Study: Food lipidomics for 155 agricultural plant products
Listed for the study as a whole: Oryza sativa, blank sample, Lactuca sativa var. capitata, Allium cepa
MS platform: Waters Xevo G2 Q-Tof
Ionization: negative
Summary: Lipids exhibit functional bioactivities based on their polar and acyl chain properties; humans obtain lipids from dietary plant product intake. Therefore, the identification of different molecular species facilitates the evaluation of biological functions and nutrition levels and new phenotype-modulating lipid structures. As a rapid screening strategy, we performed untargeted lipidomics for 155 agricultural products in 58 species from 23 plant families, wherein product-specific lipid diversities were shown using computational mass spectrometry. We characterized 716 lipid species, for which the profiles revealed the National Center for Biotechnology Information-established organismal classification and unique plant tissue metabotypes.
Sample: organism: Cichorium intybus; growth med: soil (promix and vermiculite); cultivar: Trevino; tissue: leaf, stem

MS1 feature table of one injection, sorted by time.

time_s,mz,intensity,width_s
569,195.813,2.1e2,2
569,758.463,3.2e2,4
569,974.876,7.4e2,2
569,127.053,2.4e2,5
570,938.545,4.4e2,2
570,320.711,2.0e2,2
571,144.883,3.1e2,2
571,112.998,2.1e2,3
571,123.056,2.0e2,1
571,106.038,1.8e2,1
571,870.638,1.6e2,2
571,755.436,1.5e2,1
571,697.482,6.2e2,7
571,101.932,2.2e2,1
572,734.459,1.6e2,2
572,320.723,3.6e2,1
572,754.426,2.0e2,4
572,137.036,1.8e2,2
572,939.533,1.6e2,3
572,699.500,2.6e2,1
572,142.883,1.6e2,2
573,124.055,2.9e2,2
573,123.058,2.8e2,3
573,197.806,2.0e2,2
573,871.605,2.8e2,2
573,937.542,5.0e2,4
573,320.717,2.4e2,3
574,109.043,5.2e2,2
574,734.467,3.8e2,2
574,106.043,3.4e2,2
574,322.714,3.0e2,2
574,139.008,1.8e2,3
574,951.522,1.8e2,3
575,791.432,2.6e2,2
575,127.056,3.8e2,2
575,159.977,2.4e2,1
575,137.014,1.6e2,2
575,127.050,3.1e2,2
575,670.467,3.0e2,3
575,794.441,2.1e2,1
575,870.611,3.5e2,2
576,778.425,3.0e2,1
576,106.039,3.2e2,3
577,670.451,3.4e2,6
577,952.516,2.2e2,1
577,756.443,2.2e2,3
577,139.005,2.7e2,2
577,691.431,3.5e2,2
577,734.475,2.1e2,3
577,134.039,1.7e2,5
578,694.450,5.2e2,2
578,697.482,3.8e2,2
578,673.478,3.0e2,2
578,758.461,2.4e2,2
578,320.720,1.7e2,2
578,144.879,2.9e2,3
578,696.476,6.7e2,6
578,669.453,6.3e2,2
579,692.438,2.1e2,2
579,255.819,2.2e2,2
579,159.979,1.7e2,1
579,187.945,1.7e2,3
579,755.430,1.5e2,2
579,697.481,5.6e2,2
579,142.881,2.6e2,3
580,938.534,2.5e2,2
580,144.885,3.2e2,1
580,1003.862,5.1e2,2
580,123.056,2.9e2,5
580,195.808,1.6e2,4
581,137.040,2.1e2,2
581,791.431,2.0e2,2
581,322.713,2.2e2,5
581,938.551,5.6e2,1
581,937.537,5.2e2,2
581,734.465,2.5e2,1
581,758.448,2.2e2,2
581,120.057,1.5e2,1
582,669.448,7.3e2,1
582,699.499,3.5e2,2
582,769.426,2.3e2,1
582,793.445,1.9e2,2
582,758.472,2.6e2,3
582,870.619,2.2e2,4
582,692.446,1.7e2,6
583,106.042,2.2e2,5
583,201.955,1.7e2,2
583,675.693,1.7e2,5
583,320.720,3.7e2,3
583,127.051,2.9e2,1
583,150.068,1.7e2,2
583,670.456,3.8e2,2
584,101.934,1.8e2,2
584,139.050,1.5e2,2
584,116.930,1.9e2,2
585,791.427,2.2e2,2
585,734.477,1.6e2,3
585,159.977,2.2e2,3
585,142.886,2.4e2,2
585,673.480,4.2e2,2
